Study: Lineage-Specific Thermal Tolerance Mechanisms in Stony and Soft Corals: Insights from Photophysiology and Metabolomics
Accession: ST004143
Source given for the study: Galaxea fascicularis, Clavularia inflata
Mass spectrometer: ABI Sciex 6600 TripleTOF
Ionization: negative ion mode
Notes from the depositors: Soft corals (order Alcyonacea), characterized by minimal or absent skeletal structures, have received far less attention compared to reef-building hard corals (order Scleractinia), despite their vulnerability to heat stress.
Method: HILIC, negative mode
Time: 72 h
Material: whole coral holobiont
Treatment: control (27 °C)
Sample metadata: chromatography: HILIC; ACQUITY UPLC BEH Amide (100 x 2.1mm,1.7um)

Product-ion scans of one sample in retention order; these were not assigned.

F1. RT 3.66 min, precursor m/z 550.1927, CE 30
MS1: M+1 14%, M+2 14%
300.092:12 175.054:100

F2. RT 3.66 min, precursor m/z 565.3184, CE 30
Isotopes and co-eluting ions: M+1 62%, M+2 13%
437.297:15 437.268:100 265.143:12 152.995:35

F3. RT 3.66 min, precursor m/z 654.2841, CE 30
654.279:73 594.268:100 538.243:14 280.003:27 261.993:19

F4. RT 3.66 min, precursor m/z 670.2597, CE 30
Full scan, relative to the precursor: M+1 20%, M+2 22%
670.270:100 643.362:20 610.247:10 295.991:8 295.978:6

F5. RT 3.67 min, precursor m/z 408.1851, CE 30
223.118:100 210.116:49 180.068:67 163.088:85 59.013:26

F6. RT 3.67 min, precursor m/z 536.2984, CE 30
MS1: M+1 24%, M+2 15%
492.307:88 492.293:74 464.311:100 464.281:14

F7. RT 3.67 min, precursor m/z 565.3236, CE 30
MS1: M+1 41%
538.256:10 438.933:3 437.289:6 437.261:100 152.998:31

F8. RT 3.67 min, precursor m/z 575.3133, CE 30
575.316:16 556.877:19 512.934:25 488.281:100 487.275:30 486.275:24 155.002:20 154.000:17 152.993:34

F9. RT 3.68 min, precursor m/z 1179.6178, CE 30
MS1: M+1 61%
1119.606:100 1119.562:15 843.391:6 817.375:22 541.178:3

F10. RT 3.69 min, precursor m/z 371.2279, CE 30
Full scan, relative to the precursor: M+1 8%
88.041:100

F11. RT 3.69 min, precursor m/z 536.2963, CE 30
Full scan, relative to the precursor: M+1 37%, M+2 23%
492.309:100 464.320:53

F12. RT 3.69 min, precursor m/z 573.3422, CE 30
486.266:100 485.264:6 485.245:5 153.998:10 152.995:93

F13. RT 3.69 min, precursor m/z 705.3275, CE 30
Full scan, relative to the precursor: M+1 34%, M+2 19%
415.142:100 397.131:11 289.185:60 289.172:9 271.163:27 235.081:13 143.068:7 119.036:15 101.028:8 89.024:18

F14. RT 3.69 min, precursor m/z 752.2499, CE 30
692.251:53 670.286:26 610.233:100

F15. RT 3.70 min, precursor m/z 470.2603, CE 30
200.110:100

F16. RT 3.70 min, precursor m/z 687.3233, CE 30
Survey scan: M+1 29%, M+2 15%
415.186:9 415.174:5 415.141:100 397.127:46 289.179:53 271.171:15

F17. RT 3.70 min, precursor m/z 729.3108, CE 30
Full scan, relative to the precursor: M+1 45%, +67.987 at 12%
729.309:86 669.286:51 647.317:100 613.257:14 355.041:11

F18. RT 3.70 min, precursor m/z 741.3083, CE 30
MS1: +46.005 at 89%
415.141:100

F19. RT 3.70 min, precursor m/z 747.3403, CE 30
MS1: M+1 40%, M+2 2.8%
687.324:50 687.299:36 431.032:8 415.171:4 415.142:100 397.129:56 289.181:31 271.174:19

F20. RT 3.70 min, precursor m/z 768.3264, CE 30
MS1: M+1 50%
768.319:51 741.416:56 393.963:8 61.988:100

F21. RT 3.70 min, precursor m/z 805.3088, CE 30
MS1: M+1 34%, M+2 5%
745.414:5 745.340:7 745.311:22 745.278:100 745.201:7 734.432:9 685.265:33 641.222:11 431.041:8 431.018:28 413.017:10

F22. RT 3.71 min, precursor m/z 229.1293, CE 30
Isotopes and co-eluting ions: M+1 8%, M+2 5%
112.084:100 42.000:31

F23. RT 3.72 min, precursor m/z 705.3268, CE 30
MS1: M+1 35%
647.322:100 603.257:8 580.299:10 415.187:7 415.141:91 397.133:37 307.189:11 289.177:88 271.175:8 271.165:6 245.194:4 235.090:5 227.180:11 161.041:6 149.045:4 119.033:5 101.019:5 89.026:8

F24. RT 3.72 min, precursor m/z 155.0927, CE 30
59.015:100

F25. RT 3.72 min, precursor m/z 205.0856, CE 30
61.988:100 59.012:73

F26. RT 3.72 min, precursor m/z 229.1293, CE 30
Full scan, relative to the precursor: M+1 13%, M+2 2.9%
112.097:14 112.086:70 41.999:100 41.015:8

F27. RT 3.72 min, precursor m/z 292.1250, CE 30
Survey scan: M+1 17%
61.989:100

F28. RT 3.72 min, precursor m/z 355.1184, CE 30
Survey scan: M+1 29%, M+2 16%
61.988:100

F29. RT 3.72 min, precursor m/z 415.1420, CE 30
371.225:100 371.193:62 332.984:29 314.962:57 216.998:24 130.082:55 116.073:30 61.986:50

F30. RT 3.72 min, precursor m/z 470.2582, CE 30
116.073:100

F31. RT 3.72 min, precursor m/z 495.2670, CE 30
437.252:100

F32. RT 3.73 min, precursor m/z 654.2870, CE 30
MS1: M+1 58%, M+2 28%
594.277:100 538.244:29 280.012:6 261.987:5

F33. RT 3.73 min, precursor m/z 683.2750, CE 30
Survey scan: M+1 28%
603.317:40 603.292:100 603.263:80

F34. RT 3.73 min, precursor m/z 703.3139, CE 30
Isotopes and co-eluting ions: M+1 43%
415.147:88 305.167:100 161.134:54

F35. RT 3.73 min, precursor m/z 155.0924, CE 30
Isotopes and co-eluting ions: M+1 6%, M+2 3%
76.970:10 59.013:100

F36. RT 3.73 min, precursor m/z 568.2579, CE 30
497.264:21 494.358:100 481.253:65 481.230:41 152.996:82

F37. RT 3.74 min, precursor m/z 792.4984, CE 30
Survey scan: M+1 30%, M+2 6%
792.499:100 645.310:3 241.004:2

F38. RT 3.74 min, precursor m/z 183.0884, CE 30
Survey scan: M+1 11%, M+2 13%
109.016:100 61.988:50

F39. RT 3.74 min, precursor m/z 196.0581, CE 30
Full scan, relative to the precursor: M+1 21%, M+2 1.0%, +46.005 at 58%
160.894:83 59.015:100

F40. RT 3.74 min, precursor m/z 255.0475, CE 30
204.902:60 140.999:100

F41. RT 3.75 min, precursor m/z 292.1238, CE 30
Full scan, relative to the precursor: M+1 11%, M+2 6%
61.989:100

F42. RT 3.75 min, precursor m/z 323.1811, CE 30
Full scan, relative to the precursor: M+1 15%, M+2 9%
158.964:35 59.015:100 43.000:22

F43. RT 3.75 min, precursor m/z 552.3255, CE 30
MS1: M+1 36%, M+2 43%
552.328:5 465.294:100 437.258:25 152.993:30

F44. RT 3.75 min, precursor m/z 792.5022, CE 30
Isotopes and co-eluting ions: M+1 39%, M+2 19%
792.560:2 792.500:100

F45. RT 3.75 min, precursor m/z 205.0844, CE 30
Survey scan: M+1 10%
73.030:11 61.017:5 59.016:100 44.997:13

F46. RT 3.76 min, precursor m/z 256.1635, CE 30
182.052:100 136.989:28 80.967:45 79.958:9 61.987:8 59.013:91

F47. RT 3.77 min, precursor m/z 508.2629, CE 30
464.284:100 464.185:19 436.288:69 436.272:100 421.286:6 421.265:34 375.242:35 375.209:29 239.239:14 196.038:13

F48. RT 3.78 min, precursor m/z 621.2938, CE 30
621.288:100 577.269:13 577.244:33 577.223:11 558.324:7 539.245:14 315.049:11 240.996:12 152.997:20

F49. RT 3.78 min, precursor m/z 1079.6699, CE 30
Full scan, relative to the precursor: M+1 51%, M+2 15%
1079.677:100 823.423:13 815.431:4 815.393:2 797.416:5 161.050:2

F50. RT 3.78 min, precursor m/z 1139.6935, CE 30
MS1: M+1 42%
1079.668:100

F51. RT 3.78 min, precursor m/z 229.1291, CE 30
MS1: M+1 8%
225.944:11 225.751:32 224.788:13 224.193:11 223.984:16 222.133:24 221.921:21 221.266:5 112.089:29 61.990:100 59.013:8

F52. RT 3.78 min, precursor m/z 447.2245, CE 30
447.224:84 417.210:100 171.078:42

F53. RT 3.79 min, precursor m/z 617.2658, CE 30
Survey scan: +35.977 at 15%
301.205:100 283.028:39 153.007:29

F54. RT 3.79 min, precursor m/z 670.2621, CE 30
670.254:100 611.314:22 596.352:28 525.254:5 377.225:9 295.992:4 295.975:12

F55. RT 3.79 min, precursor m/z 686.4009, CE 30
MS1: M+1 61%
686.407:100 686.380:19 686.308:5 686.298:10

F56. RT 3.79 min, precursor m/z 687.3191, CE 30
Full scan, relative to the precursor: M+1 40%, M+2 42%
415.146:100 289.184:28 271.160:18

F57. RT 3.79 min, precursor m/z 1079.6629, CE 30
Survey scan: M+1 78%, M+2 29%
1079.674:100 823.436:7 797.421:6 797.382:4

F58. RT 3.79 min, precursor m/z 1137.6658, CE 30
1077.721:5 1077.681:22 1077.648:100

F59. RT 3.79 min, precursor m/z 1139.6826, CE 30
1080.231:3 1079.890:3 1079.788:3 1079.697:33 1079.660:100 797.402:4

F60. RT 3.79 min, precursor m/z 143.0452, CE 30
59.014:100
